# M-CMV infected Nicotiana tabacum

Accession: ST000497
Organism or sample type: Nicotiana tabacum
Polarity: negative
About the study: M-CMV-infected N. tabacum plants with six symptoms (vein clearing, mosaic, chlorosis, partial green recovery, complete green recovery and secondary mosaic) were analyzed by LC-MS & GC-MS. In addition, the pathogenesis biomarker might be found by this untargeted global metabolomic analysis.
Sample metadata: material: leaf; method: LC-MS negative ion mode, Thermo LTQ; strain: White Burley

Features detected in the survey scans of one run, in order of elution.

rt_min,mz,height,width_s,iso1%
4.26,252.3,6.1e2,3,-
4.26,351.2,6.1e2,7,-
4.26,683.7,5.7e2,3,-
4.26,370.4,5.5e2,6,-
4.27,821.4,1.5e3,2,69
4.27,359.0,9.0e2,11,-
4.27,392.1,8.7e2,2,-
4.27,373.0,8.5e2,9,-
4.27,599.5,8.3e2,3,-
4.27,507.3,5.9e2,3,-
4.27,568.5,5.8e2,7,-
4.27,689.5,5.5e2,4,-
4.28,449.2,1.9e3,5,-
4.28,413.0,1.2e3,2,-
4.28,265.0,8.3e2,12,-
4.28,299.2,5.7e2,11,-
4.29,399.1,4.0e3,3,-
4.29,618.4,2.0e3,2,49
4.29,386.9,7.3e2,11,-
4.29,375.2,6.8e2,9,-
4.29,441.1,5.3e2,8,-
4.29,401.2,1.0e3,3,-
4.29,603.4,6.4e2,9,-
4.29,522.6,6.2e2,10,-
4.29,541.3,6.1e2,4,-
4.29,482.5,5.6e2,4,-
4.29,304.5,5.4e2,5,-
4.29,420.3,5.2e2,6,-
4.30,473.3,1.2e3,3,-
4.30,228.2,9.2e2,10,-
4.30,285.2,6.4e2,13,-
4.30,561.3,5.8e2,9,-
4.30,484.5,5.6e2,8,-
4.30,557.2,5.4e2,5,-
4.30,657.4,5.3e2,4,-
4.31,96.2,1.7e3,27,-
4.31,343.2,7.5e2,11,-
4.31,388.1,5.7e2,5,-
4.31,517.0,5.4e2,3,-
4.31,378.3,5.4e2,4,-
